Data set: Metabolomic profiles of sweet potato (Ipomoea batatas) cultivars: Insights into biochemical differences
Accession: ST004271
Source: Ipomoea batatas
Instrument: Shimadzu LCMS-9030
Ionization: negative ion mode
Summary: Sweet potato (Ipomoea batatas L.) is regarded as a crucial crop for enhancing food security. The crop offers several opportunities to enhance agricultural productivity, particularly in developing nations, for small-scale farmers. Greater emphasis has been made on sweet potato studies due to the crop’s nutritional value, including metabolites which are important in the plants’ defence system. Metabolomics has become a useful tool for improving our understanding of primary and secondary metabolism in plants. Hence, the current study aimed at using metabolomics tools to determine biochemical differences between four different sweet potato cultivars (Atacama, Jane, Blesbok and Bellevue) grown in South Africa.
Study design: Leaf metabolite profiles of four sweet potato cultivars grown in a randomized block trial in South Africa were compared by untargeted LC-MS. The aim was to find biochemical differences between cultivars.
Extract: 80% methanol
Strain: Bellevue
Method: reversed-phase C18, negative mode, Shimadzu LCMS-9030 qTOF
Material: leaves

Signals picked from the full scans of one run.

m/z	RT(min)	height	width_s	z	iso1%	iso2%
448.5937	7.45	9.9e2	12	-	-	-
447.9563	7.45	8.5e2	5	-	-	-
446.6724	7.45	3.7e3	15	-	-	-
582.1864	7.45	2.2e3	8	1	39	-
476.1765	7.45	1.5e3	1	-	-	-
561.1584	7.45	1.5e3	9	-	-	-
447.0362	7.46	1.9e3	16	-	-	-
894.4926	7.46	1.3e3	8	-	-	-
445.0160	7.46	1.1e3	2	-	-	-
556.4130	7.46	3.6e3	2	-	-	-
447.0997	7.46	3.5e3	8	-	-	-
447.5812	7.46	2.2e3	8	2	56	-
447.6397	7.46	2.1e3	8	-	-	-
555.4001	7.46	1.6e3	19	-	-	-
556.5276	7.46	1.4e3	2	-	-	-
447.8100	7.46	1.2e3	9	-	-	-
443.3978	7.46	1.2e3	1	-	-	-
448.6208	7.46	8.9e2	14	-	-	-
446.8677	7.47	2.3e3	12	2	67	-
447.1737	7.47	2.1e3	8	-	-	-
447.0018	7.47	2.0e3	10	-	-	-
595.4169	7.47	1.9e3	4	-	-	-
447.1459	7.47	1.8e3	10	-	-	-
443.3079	7.47	1.5e3	3	-	-	-
645.0885	7.47	9.0e2	6	-	-	-
447.6101	7.47	2.0e3	16	-	-	-
555.9101	7.47	1.4e3	4	-	-	-
556.1734	7.47	1.4e3	2	-	-	-
447.8821	7.47	8.9e2	5	-	-	-
446.9714	7.47	1.8e3	12	-	-	-
555.6062	7.47	1.6e3	1	-	-	-
975.4083	7.47	1.0e3	8	-	-	-
556.9450	7.47	9.4e2	3	-	-	-
447.1226	7.48	1.7e3	4	-	-	-
891.6450	7.48	9.5e2	2	-	-	-
555.9841	7.48	1.6e3	2	-	-	-
556.0682	7.48	1.5e3	3	-	-	-
556.6895	7.48	1.1e3	7	-	-	-
555.5675	7.48	9.8e2	2	-	-	-
556.2346	7.48	1.6e3	2	-	-	-
555.5208	7.48	1.5e3	2	-	-	-
557.4161	7.48	1.5e3	5	-	-	-
555.6569	7.48	1.4e3	1	-	-	-
556.7223	7.48	1.1e3	4	-	-	-
556.8605	7.48	1.0e3	4	-	-	-
556.9699	7.48	9.6e2	4	-	-	-
555.5528	7.49	1.3e3	3	-	-	-
556.5374	7.49	1.2e3	2	2	76	-
556.4984	7.49	1.1e3	3	3	89	-
447.7365	7.49	9.4e2	1	-	-	-
556.2104	7.49	1.9e3	6	-	-	-
600.1718	7.49	9.1e2	7	-	-	-
556.1534	7.50	3.3e3	2	-	-	-
545.2901	7.50	2.5e3	2	-	-	-
448.1156	7.50	1.3e3	15	-	-	-
557.3873	7.50	1.1e3	3	-	-	-
878.4078	7.50	1.1e3	13	-	-	-
556.9190	7.50	1.0e3	7	-	-	-
447.7571	7.50	1.0e3	8	-	-	-
556.8085	7.50	1.0e3	5	-	-	-
555.8440	7.50	9.7e2	3	-	-	-
556.9985	7.50	9.0e2	3	-	-	-
556.8876	7.50	1.1e3	5	3	82	-
555.7726	7.50	9.8e2	3	-	-	-
555.8035	7.50	9.3e2	3	-	-	-
447.6937	7.51	2.6e3	7	-	-	-
545.3103	7.51	1.4e3	5	-	-	-
557.1384	7.51	8.9e2	6	-	-	-
555.0727	7.51	8.5e2	2	-	-	-
566.3478	7.51	1.4e3	8	-	-	-
556.1225	7.51	1.4e3	3	-	-	-
557.0727	7.51	8.8e2	4	-	-	-
445.1451	7.52	2.2e3	3	-	-	-
556.3763	7.52	1.3e3	2	-	-	-
556.7489	7.52	1.0e3	4	-	-	-
443.3423	7.52	1.0e3	2	-	-	-
555.5378	7.52	1.1e3	3	-	-	-
557.4466	7.52	9.2e2	6	-	-	-
555.9575	7.52	9.9e2	2	-	-	-
572.2939	7.53	2.2e3	8	-	-	-
559.2900	7.53	1.3e3	7	-	-	-
555.1336	7.53	2.8e3	2	-	-	-
555.8282	7.53	1.2e3	2	-	-	-
556.7767	7.53	8.9e2	6	-	-	-
555.6518	7.53	8.5e2	4	-	-	-
635.2526	7.54	3.6e3	6	-	-	-
353.2495	7.54	1.5e3	5	-	-	-
555.5236	7.55	1.3e3	2	-	-	-
447.3488	7.55	1.2e3	2	-	-	-
445.1570	7.55	2.0e3	2	-	-	-
877.4044	7.55	1.9e3	17	-	-	-
556.0156	7.55	1.7e3	2	-	-	-
555.9048	7.55	1.0e3	2	-	-	-
543.2143	7.56	3.5e3	19	-	-	-
447.5459	7.56	1.7e3	4	-	-	-
555.5516	7.56	8.8e2	1	-	-	-
278.1596	7.56	2.6e3	3	-	-	-
853.4664	7.56	1.8e3	13	1	55	-
447.7187	7.56	1.5e3	3	-	-	-
555.2319	7.56	1.0e3	2	-	-	-
981.4511	7.57	1.5e3	7	-	-	-
556.0716	7.57	1.2e3	2	-	-	-
556.4312	7.57	1.7e3	1	-	-	-
636.2568	7.57	1.6e3	6	-	-	-
556.2001	7.57	1.2e3	1	-	-	-
561.1568	7.57	8.6e2	1	-	-	-
608.0761	7.57	8.3e2	4	-	-	-
582.2145	7.57	1.5e3	6	-	-	-
555.4850	7.58	8.4e2	2	-	-	-
445.8061	7.58	3.5e3	1	-	-	-
811.4998	7.58	1.1e3	11	-	-	-
100.9331	7.59	2.5e3	16	-	-	-
447.3300	7.59	9.2e2	7	-	-	-
545.2888	7.59	2.1e3	2	-	-	-
555.5387	7.59	1.3e3	4	-	-	-
529.1625	7.59	1.2e3	6	-	-	-
144.9232	7.59	8.8e2	12	-	-	-
521.1633	7.59	8.4e2	8	-	-	-
443.2215	7.59	1.4e3	2	-	-	-
481.3758	7.60	1.5e3	1	-	-	-
528.1597	7.60	3.5e3	5	-	-	-
380.1620	7.60	2.8e3	5	-	-	-
459.2528	7.60	2.3e3	10	-	-	-
508.2777	7.60	2.3e3	7	-	-	-
649.2000	7.60	1.5e3	8	-	-	-
643.3998	7.60	1.5e3	6	1	39	-
559.2885	7.60	1.2e3	5	-	-	-
446.0724	7.60	2.8e3	6	-	-	-
556.1651	7.60	1.9e3	3	-	-	-
427.1649	7.60	1.8e3	8	-	-	-
810.5038	7.60	1.3e3	10	-	-	-
136.8915	7.60	9.3e2	16	-	-	-
327.1835	7.61	1.7e3	8	-	-	-
447.7222	7.61	1.1e3	2	-	-	-
642.3971	7.61	3.3e3	6	-	-	-
445.5305	7.61	1.6e3	1	-	-	-
565.1950	7.61	1.3e3	12	-	-	-
481.3628	7.61	1.2e3	8	-	-	-
556.4419	7.61	1.2e3	2	-	-	-
445.7439	7.62	1.3e3	1	-	-	-
545.2911	7.62	1.9e3	3	-	-	-
716.3755	7.62	1.1e3	7	-	-	-
607.2566	7.62	8.4e2	6	-	-	-
279.2331	7.62	2.9e3	7	1	23	-
503.1956	7.62	1.7e3	11	-	-	-
661.3977	7.62	8.8e2	6	-	-	-
445.8078	7.63	2.4e3	1	-	-	-
927.5025	7.63	1.7e3	5	1	55	-
555.2250	7.63	1.4e3	2	-	-	-
130.9438	7.63	1.2e3	14	-	-	-
592.2346	7.63	9.8e2	5	-	-	-
447.7378	7.63	9.3e2	1	-	-	-
555.5913	7.63	8.7e2	2	-	-	-
481.9043	7.63	1.1e3	2	-	-	-
555.6842	7.63	9.3e2	2	-	-	-
715.3722	7.64	2.3e3	6	-	-	-
651.2479	7.64	2.2e3	5	1	43	-
555.1176	7.64	1.7e3	2	-	-	-
445.4192	7.64	1.2e3	4	-	-	-
447.1235	7.64	1.1e3	6	-	-	-
600.1678	7.64	1.1e3	5	-	-	-
134.8944	7.64	2.0e3	13	-	-	-
555.8991	7.64	1.2e3	1	-	-	-
466.1673	7.64	1.1e3	9	-	-	-
555.1500	7.64	3.4e3	2	-	-	-
555.5517	7.64	1.3e3	2	-	-	-
445.6361	7.64	1.2e3	4	-	-	-
481.7080	7.64	1.1e3	1	-	-	-
949.4855	7.65	3.0e3	6	1	51	-
556.4111	7.65	2.8e3	4	1	35	-
691.2619	7.65	9.8e2	8	-	-	-
855.4841	7.65	1.4e3	9	-	-	-
408.1619	7.65	1.4e3	10	-	-	-
963.5242	7.65	1.3e3	6	-	-	-
556.9441	7.65	9.7e2	3	-	-	-
481.9786	7.65	9.1e2	3	-	-	-
481.5031	7.65	8.3e2	2	-	-	-
445.8140	7.66	2.4e3	2	-	-	-
617.2342	7.66	1.0e3	10	-	-	-
410.2403	7.67	2.6e3	9	1	30	-
555.8777	7.67	1.5e3	4	-	-	-
481.5173	7.67	1.4e3	1	-	-	-
483.4041	7.67	2.4e3	1	-	-	-
482.3676	7.67	1.3e3	1	-	-	-
445.4499	7.67	1.0e3	5	-	-	-
482.7990	7.67	9.6e2	3	-	-	-
447.7280	7.67	9.1e2	3	-	-	-
482.7501	7.67	8.4e2	6	-	-	-
445.7110	7.68	1.1e3	2	-	-	-
445.9613	7.69	1.7e3	3	-	-	-
446.0358	7.69	1.2e3	2	-	-	-
483.2175	7.69	8.6e2	2	-	-	-
446.2002	7.69	1.9e3	2	-	-	-
445.5128	7.69	9.4e2	2	-	-	-
482.4148	7.70	1.1e3	5	-	-	-
556.1516	7.70	9.2e2	3	-	-	-
445.9338	7.70	9.0e2	2	-	-	-
951.4991	7.70	2.0e3	4	-	-	-
483.3794	7.70	1.4e3	6	-	-	-
987.5209	7.70	1.1e3	6	1	45	-
483.8632	7.70	1.0e3	3	-	-	-
481.8577	7.70	9.9e2	2	-	-	-
965.5396	7.70	1.9e3	5	1	58	-
255.1756	7.70	1.2e3	1	-	-	-
929.5180	7.70	9.3e2	5	-	-	-
582.1882	7.71	3.4e3	5	-	-	-
555.1758	7.71	1.6e3	2	-	-	-
686.4867	7.71	1.1e3	23	1	50	-
484.7428	7.71	1.0e3	2	-	-	-
559.2915	7.71	9.8e2	3	-	-	-
581.8443	7.71	9.0e2	2	-	-	-
556.3933	7.71	8.4e2	3	-	-	-
555.1439	7.71	2.8e3	3	-	-	-
582.4350	7.71	2.7e3	1	-	-	-
581.8070	7.71	1.5e3	5	-	-	-
581.5726	7.71	9.4e2	4	-	-	-
277.1557	7.72	2.8e3	2	-	-	-
446.0081	7.72	1.2e3	1	-	-	-
583.4303	7.72	1.1e3	3	-	-	-
481.9972	7.72	9.7e2	2	-	-	-
445.6857	7.72	9.7e2	2	-	-	-
582.9956	7.72	9.2e2	1	-	-	-
967.5543	7.72	1.4e3	5	1	48	-
483.6210	7.72	1.2e3	2	-	-	-
484.7710	7.72	1.1e3	5	-	-	-
556.4298	7.72	9.6e2	4	-	-	-
581.9746	7.72	8.6e2	2	-	-	-
445.3854	7.72	3.6e3	3	-	-	-
445.8455	7.72	1.2e3	3	-	-	-
556.2152	7.72	1.1e3	2	-	-	-
446.3769	7.73	2.2e3	2	-	-	-
445.3633	7.73	2.1e3	2	-	-	-
619.2492	7.73	9.5e2	8	-	-	-
481.7550	7.73	9.4e2	2	-	-	-
989.5363	7.73	8.4e2	4	-	-	-
446.3570	7.73	2.5e3	2	-	-	-
483.6543	7.73	1.1e3	3	-	-	-
277.1484	7.73	2.7e3	1	-	-	-
486.2822	7.73	1.5e3	7	-	-	-
581.5506	7.73	1.2e3	2	-	-	-
483.5075	7.74	1.6e3	1	-	-	-
555.1668	7.74	1.5e3	2	-	-	-
446.1069	7.74	9.8e2	2	-	-	-
582.2602	7.74	9.1e2	2	-	-	-
484.4081	7.74	1.6e3	3	-	-	-
582.0063	7.74	1.2e3	2	-	-	-
583.0580	7.74	1.0e3	4	-	-	-
555.4178	7.74	1.8e3	3	-	-	-
599.3122	7.74	1.4e3	6	-	-	-
556.1732	7.74	9.1e2	2	-	-	-
484.4190	7.75	1.5e3	2	-	-	-
833.5202	7.75	1.3e3	10	1	62	-
581.9427	7.75	1.1e3	1	-	-	-
583.1645	7.75	1.1e3	3	-	-	-
483.8105	7.75	9.3e2	2	-	-	-
582.8584	7.75	9.1e2	5	-	-	-
483.7514	7.75	9.0e2	3	-	-	-
582.4127	7.75	1.4e3	7	-	-	-
685.4834	7.76	2.7e3	23	-	-	-
583.1318	7.76	1.1e3	4	-	-	-
555.1907	7.76	1.0e3	2	-	-	-
582.7393	7.76	9.9e2	3	-	-	-
581.5197	7.76	9.8e2	2	-	-	-
483.4873	7.76	9.1e2	3	-	-	-
651.2893	7.76	8.9e2	6	-	-	-
533.2898	7.76	8.6e2	9	-	-	-
445.5058	7.76	8.5e2	2	-	-	-
581.6902	7.76	8.4e2	2	-	-	-
457.3730	7.76	1.0e3	10	-	-	-
535.3864	7.77	1.6e3	9	1	45	-
607.2575	7.77	2.3e3	4	1	45	-
582.1428	7.77	1.6e3	3	-	-	-
481.3725	7.77	1.5e3	1	-	-	-
471.2534	7.77	1.1e3	4	-	-	-
581.9126	7.77	9.6e2	3	-	-	-
661.4829	7.77	8.8e2	11	-	-	-
582.0273	7.77	1.1e3	2	-	-	-
483.5191	7.77	8.5e2	6	-	-	-
582.4322	7.78	2.3e3	4	-	-	-
447.3765	7.78	2.2e3	1	-	-	-
615.2929	7.78	1.5e3	5	-	-	-
581.1364	7.78	2.0e3	3	-	-	-
483.8644	7.78	1.1e3	2	-	-	-
481.3593	7.78	1.1e3	1	-	-	-
448.3772	7.78	2.1e3	1	-	-	-
481.3784	7.78	1.4e3	1	-	-	-
583.0929	7.78	1.0e3	2	-	-	-
581.4994	7.78	8.7e2	2	-	-	-
582.8268	7.78	8.7e2	7	-	-	-
445.3614	7.79	3.3e3	2	-	-	-
582.2133	7.79	1.3e3	2	-	-	-
582.0811	7.79	1.1e3	2	-	-	-
484.7408	7.79	8.5e2	2	-	-	-
582.1516	7.80	1.8e3	4	-	-	-
894.5013	7.80	1.2e3	10	-	-	-
583.4191	7.80	1.2e3	2	-	-	-
582.9421	7.80	9.8e2	3	-	-	-
584.2321	7.80	1.1e3	5	-	-	-
403.1643	7.80	8.7e2	4	-	-	-
505.2111	7.80	1.9e3	31	-	-	-
915.4814	7.80	1.1e3	6	1	58	-
601.1866	7.81	2.4e3	7	-	-	-
355.1589	7.81	2.3e3	4	-	-	-
337.2058	7.81	1.9e3	5	1	29	-
581.1072	7.81	1.3e3	4	-	-	-
651.2160	7.81	1.1e3	7	-	-	-
384.1617	7.81	1.0e3	6	-	-	-
583.2272	7.81	3.3e3	5	-	-	-
436.2563	7.81	1.6e3	8	-	-	-
615.1658	7.81	1.6e3	12	-	-	-
954.5207	7.81	1.5e3	9	-	-	-
587.1712	7.81	1.3e3	8	-	-	-
583.0007	7.81	9.6e2	1	-	-	-
584.2031	7.81	2.2e3	6	-	-	-
594.3974	7.81	1.7e3	2	-	-	-
376.1314	7.81	1.2e3	4	-	-	-
507.2092	7.81	9.4e2	5	-	-	-
582.4502	7.82	1.5e3	3	-	-	-
449.1463	7.82	9.5e2	2	-	-	-
786.4158	7.82	8.9e2	4	-	-	-
340.2036	7.82	8.6e2	8	-	-	-
445.3448	7.82	2.8e3	2	1	48	-
483.3935	7.82	1.8e3	2	-	-	-
445.5189	7.82	1.4e3	3	-	-	-
567.2110	7.82	1.2e3	8	-	-	-
602.1866	7.82	9.9e2	6	-	-	-
444.3575	7.82	8.9e2	2	-	-	-
374.1332	7.83	2.8e3	5	1	32	-
445.3775	7.83	1.9e3	1	3	48	-
356.1615	7.83	9.0e2	5	-	-	-
953.5164	7.83	2.7e3	11	-	-	-
550.1826	7.83	2.2e3	17	-	-	-
447.0939	7.83	2.1e3	1	-	-	-
445.0723	7.83	1.0e3	2	-	-	-
483.3776	7.83	1.0e3	9	-	-	-
445.4181	7.83	9.6e2	3	-	-	-
585.2011	7.83	8.7e2	10	-	-	-
447.1724	7.83	3.7e3	2	-	-	-
647.2315	7.83	1.8e3	8	1	53	-
445.4473	7.83	1.2e3	2	-	-	-
548.4247	7.84	1.3e3	2	-	-	-
583.1321	7.84	9.2e2	2	-	-	-
445.4940	7.84	1.4e3	1	-	-	-
446.3231	7.84	1.2e3	2	-	-	-
451.5262	7.84	8.9e2	13	-	-	-
447.1953	7.84	1.8e3	3	-	-	-
421.3680	7.84	1.6e3	2	-	-	-
985.4833	7.84	1.4e3	14	1	55	-
447.0394	7.84	1.3e3	3	-	-	-
581.2294	7.84	8.8e2	2	-	-	-
445.6528	7.84	8.6e2	2	-	-	-
447.1422	7.85	2.7e3	2	-	-	-
445.1063	7.85	1.1e3	3	-	-	-
445.6072	7.85	1.0e3	2	-	-	-
448.4432	7.85	2.2e3	20	-	-	-
581.4649	7.85	9.3e2	3	-	-	-
449.5957	7.86	2.7e3	3	-	-	-
996.5690	7.86	1.1e3	9	-	-	-
444.7807	7.86	8.4e2	2	-	-	-
421.3571	7.86	3.0e3	1	-	-	-
581.4156	7.86	1.8e3	6	-	-	-
547.4400	7.86	1.6e3	2	-	-	-
445.4919	7.86	1.5e3	1	-	-	-
563.1730	7.86	1.3e3	12	-	-	-
857.4987	7.86	1.3e3	8	1	50	-
447.0835	7.86	1.1e3	3	-	-	-
445.9357	7.86	9.4e2	2	-	-	-
445.9834	7.86	8.6e2	3	-	-	-
445.7165	7.87	9.8e2	2	-	-	-
450.6701	7.87	9.0e2	12	-	-	-
995.5657	7.87	1.8e3	9	-	-	-
449.7787	7.87	1.3e3	7	-	-	-
449.6016	7.88	2.4e3	3	-	-	-
445.5707	7.88	1.1e3	2	-	-	-
449.5173	7.88	1.7e3	20	-	-	-
421.3346	7.88	1.5e3	16	-	-	-
449.7151	7.88	1.9e3	19	-	-	-
883.5126	7.88	1.4e3	7	-	-	-
447.6201	7.89	3.6e3	1	-	-	-
448.9395	7.89	1.8e3	6	-	-	-
445.3487	7.89	1.4e3	2	-	-	-
445.4790	7.89	1.3e3	2	-	-	-
653.3037	7.89	9.1e2	6	-	-	-
449.5664	7.89	2.0e3	7	2	88	-
581.1723	7.89	1.9e3	3	-	-	-
896.6637	7.89	1.3e3	3	-	-	-
451.4839	7.89	8.7e2	13	-	-	-
449.0889	7.89	3.1e3	20	-	-	-
448.9146	7.89	2.1e3	15	-	-	-
978.4367	7.89	2.0e3	13	1	70	-
445.3749	7.89	1.3e3	2	-	-	-
450.5905	7.89	1.0e3	20	-	-	-
446.4999	7.89	9.8e2	4	-	-	-
447.9436	7.90	3.7e3	19	-	-	-
448.5658	7.90	3.2e3	20	-	-	-
447.6519	7.90	2.7e3	7	-	-	-
449.6310	7.90	2.4e3	19	2	68	-
448.4873	7.90	2.4e3	18	-	-	-
445.0809	7.90	1.7e3	2	-	-	-
450.5398	7.90	9.4e2	10	-	-	-
